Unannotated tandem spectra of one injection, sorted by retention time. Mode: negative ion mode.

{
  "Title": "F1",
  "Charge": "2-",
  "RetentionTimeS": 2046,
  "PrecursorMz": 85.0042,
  "mzs": [85.0041, 57.9928, 91.6333, 76.1709, 80.8668, 75.5484, 65.7998, 90.8428, 65.7065, 57.0355, 69.4217, 50.5930],
  "intensities": [100, 9, 2, 2, 1, 1, 1, 1, 1, 1, 1, 1]
}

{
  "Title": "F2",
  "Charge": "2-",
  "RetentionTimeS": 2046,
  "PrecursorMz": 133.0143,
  "mzs": [115.0038, 133.0144, 71.0135, 72.9928, 89.0243, 59.0133, 75.0084],
  "intensities": [100, 42, 38, 9, 8, 3, 1]
}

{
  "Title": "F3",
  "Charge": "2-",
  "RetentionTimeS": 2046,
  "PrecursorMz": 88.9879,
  "mzs": [59.0133, 60.9926, 88.9879, 91.6332, 68.3937, 69.6185, 96.2177, 104.5890, 77.1370, 54.1482],
  "intensities": [100, 53, 36, 6, 5, 5, 5, 5, 5, 4]
}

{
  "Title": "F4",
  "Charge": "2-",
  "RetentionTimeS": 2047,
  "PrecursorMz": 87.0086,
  "mzs": [87.0088, 76.8809, 67.0231, 63.9533, 96.9369, 50.1427, 64.6007, 56.1453],
  "intensities": [100, 13, 12, 12, 11, 10, 10, 10]
}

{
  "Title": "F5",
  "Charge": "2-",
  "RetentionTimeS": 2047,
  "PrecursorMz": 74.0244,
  "mzs": [74.0244, 57.9929, 62.8150, 65.3762, 86.1092, 58.5943, 64.3102, 61.9661, 64.3212, 50.3328],
  "intensities": [100, 52, 4, 3, 3, 3, 3, 3, 3, 3]
}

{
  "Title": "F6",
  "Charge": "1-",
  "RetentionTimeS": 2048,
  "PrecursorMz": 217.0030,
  "mzs": [59.0133, 174.9926, 217.0032, 132.9819],
  "intensities": [100, 42, 9, 1]
}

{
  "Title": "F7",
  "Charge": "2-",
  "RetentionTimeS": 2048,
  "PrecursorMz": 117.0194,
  "mzs": [73.0291, 117.0194, 99.0088, 59.0133, 71.0498],
  "intensities": [100, 27, 10, 3, 2]
}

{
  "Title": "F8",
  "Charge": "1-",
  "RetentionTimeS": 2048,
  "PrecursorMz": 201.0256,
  "mzs": [59.0133, 157.0357, 125.0973, 201.0257, 159.0150],
  "intensities": [100, 8, 8, 7, 4]
}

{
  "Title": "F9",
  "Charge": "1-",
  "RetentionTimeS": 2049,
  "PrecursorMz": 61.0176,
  "mzs": [61.0176, 60.9881, 60.9926],
  "intensities": [100, 8, 4]
}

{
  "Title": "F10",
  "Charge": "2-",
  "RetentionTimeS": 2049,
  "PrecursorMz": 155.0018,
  "mzs": [59.0132, 172.9582, 111.0453, 113.0611, 142.2167, 91.6344, 152.2290, 131.0490, 109.6589, 136.0365, 103.5814, 88.8677, 68.0377, 104.3102, 95.0504, 100.2619, 119.8940, 106.3534, 102.1894, 104.3981, 75.4151, 62.7387, 90.5299, 56.9647, 54.8241],
  "intensities": [100, 100, 34, 30, 29, 28, 27, 25, 24, 23, 23, 23, 23, 23, 22, 22, 21, 21, 21, 20, 20, 20, 20, 19, 18]
}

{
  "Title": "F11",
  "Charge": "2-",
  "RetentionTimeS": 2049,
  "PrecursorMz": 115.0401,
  "mzs": [71.0498, 115.0402, 59.0133, 97.0295, 71.0134, 91.6338, 97.0123, 93.3771, 126.8364, 71.9904, 91.2108, 73.0403, 61.9143, 65.2549],
  "intensities": [100, 63, 19, 17, 12, 7, 4, 3, 3, 3, 3, 3, 3, 2]
}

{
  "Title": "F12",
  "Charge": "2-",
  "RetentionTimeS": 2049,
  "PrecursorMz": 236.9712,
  "mzs": [59.0133, 194.9818, 133.9682, 177.9582, 176.9711, 78.9587, 89.9782, 259.9307, 148.2798, 239.3881, 214.9177, 119.7077, 191.0350, 195.2763, 200.2085, 182.2100],
  "intensities": [100, 43, 11, 9, 9, 4, 1, 1, 1, 1, 1, 1, 1, 1, 1, 1]
}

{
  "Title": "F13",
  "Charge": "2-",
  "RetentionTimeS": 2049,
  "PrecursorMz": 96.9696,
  "mzs": [78.9588, 96.9696, 91.6332, 69.0341],
  "intensities": [100, 20, 1, 1]
}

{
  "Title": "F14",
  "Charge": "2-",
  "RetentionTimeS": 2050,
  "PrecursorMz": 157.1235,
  "mzs": [157.1235, 97.0659, 139.0765, 59.0132, 113.0972, 114.9887, 113.0609, 75.0084, 111.0817, 141.8898, 146.1380, 178.3445, 85.0657, 179.3710, 51.1363, 57.0339, 108.5454, 110.4323, 52.3667, 65.1532, 73.0503, 92.3800, 80.4089, 62.9063, 54.1784, 66.9753, 57.5356, 50.4110, 51.0382, 52.2898],
  "intensities": [100, 10, 10, 8, 7, 7, 6, 4, 3, 2, 2, 2, 2, 2, 2, 2, 2, 1, 1, 1, 1, 1, 1, 1, 1, 1, 1, 1, 1, 1]
}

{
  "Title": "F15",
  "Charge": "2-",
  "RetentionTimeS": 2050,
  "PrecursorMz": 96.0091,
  "mzs": [96.0091, 77.9693, 68.0138, 52.0185, 100.9815, 99.7438, 77.0758, 88.6878, 70.2898, 55.2017, 74.3058, 79.1694, 90.5280, 64.4000, 89.1965, 84.5248, 56.0608, 78.2682, 60.0356, 54.4561],
  "intensities": [100, 30, 14, 12, 7, 7, 6, 6, 6, 6, 6, 6, 6, 6, 6, 5, 5, 5, 5, 5]
}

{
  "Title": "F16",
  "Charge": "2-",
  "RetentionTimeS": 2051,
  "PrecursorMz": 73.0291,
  "mzs": [73.0291, 89.2433, 71.5009, 64.7937, 77.0256, 60.1128, 54.3543, 58.4611],
  "intensities": [100, 1, 1, 1, 1, 1, 1, 1]
}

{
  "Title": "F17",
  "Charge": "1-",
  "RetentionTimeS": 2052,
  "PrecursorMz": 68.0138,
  "mzs": [68.0137, 50.0029, 65.9980],
  "intensities": [100, 54, 1]
}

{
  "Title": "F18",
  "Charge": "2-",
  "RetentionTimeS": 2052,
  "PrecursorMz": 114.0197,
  "mzs": [96.0091, 114.0197, 72.9927, 52.0186, 119.3169, 73.4225, 110.9723, 62.6278, 81.9696, 87.8966, 81.4172],
  "intensities": [100, 37, 24, 10, 6, 5, 5, 5, 5, 5, 5]
}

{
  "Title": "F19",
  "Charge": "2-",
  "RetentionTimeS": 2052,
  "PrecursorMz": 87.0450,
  "mzs": [87.0450, 102.8792, 58.7502, 58.6455, 72.7127, 65.7681, 56.3025, 104.2950, 78.0265, 61.8548],
  "intensities": [100, 5, 5, 4, 4, 4, 4, 4, 4, 3]
}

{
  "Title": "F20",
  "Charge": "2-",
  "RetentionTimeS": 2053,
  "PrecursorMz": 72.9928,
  "mzs": [72.9927, 64.3232, 50.3455, 74.6184, 65.1445, 76.2066, 69.2534, 74.8060, 69.7843, 51.3296, 69.1720, 52.1800],
  "intensities": [100, 1, 1, 1, 1, 1, 1, 1, 1, 1, 1, 1]
}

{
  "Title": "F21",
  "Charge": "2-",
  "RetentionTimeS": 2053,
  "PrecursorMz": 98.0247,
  "mzs": [98.0248, 91.6321, 70.0295, 70.0216, 87.6125, 74.6781, 106.2300, 107.1550, 51.0693, 67.9188, 60.1823, 58.4655, 55.8218],
  "intensities": [100, 1, 1, 1, 1, 1, 1, 1, 1, 1, 1, 1, 1]
}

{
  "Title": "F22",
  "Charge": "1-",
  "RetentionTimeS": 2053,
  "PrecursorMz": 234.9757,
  "mzs": [59.0133, 131.9727, 175.9628],
  "intensities": [100, 10, 6]
}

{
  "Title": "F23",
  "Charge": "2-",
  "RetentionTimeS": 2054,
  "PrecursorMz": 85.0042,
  "mzs": [85.0042, 57.9928, 102.7942, 51.8487, 62.1081, 76.9186, 78.3118, 67.2682, 52.3547, 66.4351, 69.8776, 64.5011, 75.5864, 68.9559, 51.6749, 61.3048, 54.0781],
  "intensities": [100, 9, 1, 1, 1, 1, 1, 1, 1, 1, 1, 1, 1, 1, 1, 1, 1]
}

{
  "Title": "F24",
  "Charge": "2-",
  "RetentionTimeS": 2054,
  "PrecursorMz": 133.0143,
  "mzs": [115.0037, 133.0143, 71.0135, 72.9927, 89.0243, 59.0132],
  "intensities": [100, 53, 40, 11, 8, 3]
}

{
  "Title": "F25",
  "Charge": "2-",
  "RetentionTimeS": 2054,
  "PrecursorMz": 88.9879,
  "mzs": [59.0133, 60.9925, 88.9880, 71.0135, 91.1135, 96.7114, 85.6596, 104.3975, 75.6769, 64.5048, 67.8891, 75.5737, 66.1533],
  "intensities": [100, 35, 13, 6, 6, 5, 5, 5, 5, 5, 5, 5, 4]
}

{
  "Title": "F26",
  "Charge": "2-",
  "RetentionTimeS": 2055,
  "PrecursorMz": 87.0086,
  "mzs": [87.0086, 81.4322, 61.4102, 104.1009, 61.2229, 72.4531, 66.7572, 95.2957],
  "intensities": [100, 13, 11, 11, 10, 9, 9, 9]
}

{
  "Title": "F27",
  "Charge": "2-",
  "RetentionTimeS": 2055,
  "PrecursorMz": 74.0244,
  "mzs": [74.0244, 57.9929, 62.1118, 84.6396, 56.9138],
  "intensities": [100, 71, 4, 4, 4]
}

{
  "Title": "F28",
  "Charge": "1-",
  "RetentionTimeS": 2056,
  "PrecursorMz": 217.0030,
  "mzs": [59.0133, 174.9926, 217.0031, 132.9821],
  "intensities": [100, 42, 8, 1]
}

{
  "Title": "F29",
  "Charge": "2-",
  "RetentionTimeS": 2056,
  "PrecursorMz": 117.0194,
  "mzs": [73.0292, 117.0195, 99.0088, 59.0133, 71.0498],
  "intensities": [100, 27, 9, 3, 2]
}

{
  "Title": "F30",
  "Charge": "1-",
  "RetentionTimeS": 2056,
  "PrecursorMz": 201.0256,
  "mzs": [59.0133, 157.0358, 201.0257, 125.0972, 159.0152],
  "intensities": [100, 10, 8, 8, 3]
}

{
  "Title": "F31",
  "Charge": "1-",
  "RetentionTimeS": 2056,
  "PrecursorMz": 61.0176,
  "mzs": [61.0176, 60.9881, 60.9926],
  "intensities": [100, 8, 4]
}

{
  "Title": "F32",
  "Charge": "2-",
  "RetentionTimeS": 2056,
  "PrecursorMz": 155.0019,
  "mzs": [59.0132, 113.0608, 172.9584, 111.0821, 72.9927, 128.2113, 115.0180, 123.9623, 75.5349, 69.1054, 65.1345, 91.5919, 58.2789, 50.7666, 56.8481],
  "intensities": [100, 59, 54, 52, 44, 43, 41, 41, 40, 39, 38, 36, 33, 30, 30]
}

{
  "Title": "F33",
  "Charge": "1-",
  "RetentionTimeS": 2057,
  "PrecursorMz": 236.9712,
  "mzs": [59.0133, 194.9818, 176.9712, 133.9682, 177.9581, 78.9587, 134.9603, 213.9301, 128.8796],
  "intensities": [100, 45, 10, 9, 6, 5, 1, 1, 1]
}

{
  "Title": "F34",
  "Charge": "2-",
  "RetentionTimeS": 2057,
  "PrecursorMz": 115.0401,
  "mzs": [71.0498, 115.0401, 59.0133, 71.0134, 97.0294, 73.0404, 73.0292, 109.9110, 128.0820, 101.2995, 76.0041, 94.7973, 71.3681, 98.0318, 73.4460, 110.6572, 72.2534, 75.6171, 85.3662, 78.2692, 82.3922, 77.5997],
  "intensities": [100, 73, 24, 19, 7, 5, 3, 3, 3, 3, 3, 3, 3, 3, 2, 2, 2, 2, 2, 2, 2, 2]
}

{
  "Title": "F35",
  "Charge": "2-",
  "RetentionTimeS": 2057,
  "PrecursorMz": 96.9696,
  "mzs": [78.9588, 96.9696],
  "intensities": [100, 20]
}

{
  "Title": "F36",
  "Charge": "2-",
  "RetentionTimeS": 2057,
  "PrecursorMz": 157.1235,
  "mzs": [157.1235, 113.0974, 139.0766, 97.0658, 59.0132, 114.9888, 75.0084, 113.0610, 95.0501, 111.0814, 120.5374, 72.6590, 141.8661, 64.9044, 136.1668, 107.8269, 59.0147, 118.0833, 139.6274, 137.3539, 60.3523, 58.2122, 53.8391, 56.9053, 64.1791, 65.1346, 52.8155, 67.4235, 71.5394],
  "intensities": [100, 10, 8, 8, 6, 6, 6, 3, 2, 2, 2, 1, 1, 1, 1, 1, 1, 1, 1, 1, 1, 1, 1, 1, 1, 1, 1, 1, 1]
}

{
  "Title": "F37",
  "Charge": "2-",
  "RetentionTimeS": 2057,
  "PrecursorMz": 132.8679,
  "mzs": [115.0037, 132.8680, 71.0135, 72.9928, 89.0242, 59.0133, 76.9697, 75.0084],
  "intensities": [100, 50, 41, 11, 7, 4, 2, 1]
}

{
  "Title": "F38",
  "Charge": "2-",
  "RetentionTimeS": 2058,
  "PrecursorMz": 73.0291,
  "mzs": [73.0291, 63.0146, 88.7105, 87.8704, 85.5774, 84.5304, 85.6206, 59.3075],
  "intensities": [100, 1, 1, 1, 1, 1, 1, 1]
}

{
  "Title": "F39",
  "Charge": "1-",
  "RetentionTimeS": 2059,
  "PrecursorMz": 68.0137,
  "mzs": [68.0137, 50.0030, 65.9980],
  "intensities": [100, 57, 3]
}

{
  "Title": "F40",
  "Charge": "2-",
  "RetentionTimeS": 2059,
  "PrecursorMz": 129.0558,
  "mzs": [129.0558, 59.0133, 111.0452, 85.0294, 57.0339, 85.0656, 83.0500, 91.6325, 119.7782, 73.3159, 144.3699, 73.8289, 125.4365, 137.2470, 59.4393, 137.0346, 53.1687, 107.0463, 76.0872, 69.9886, 65.8547, 59.3335, 51.1587],
  "intensities": [100, 55, 39, 38, 37, 28, 9, 7, 6, 6, 5, 5, 5, 5, 5, 5, 5, 5, 5, 5, 4, 4, 4]
}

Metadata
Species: Mus musculus
Mass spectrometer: Thermo Exactive Plus Orbitrap
This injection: material: bone marrow-derived macrophages; genotype: wild type; time: 9 h; method: HILIC, negative mode; treatment: LPS; chromatography: HILIC; XBridge BEH Amide (150 x 2.1mm, 2.5um)
Dataset: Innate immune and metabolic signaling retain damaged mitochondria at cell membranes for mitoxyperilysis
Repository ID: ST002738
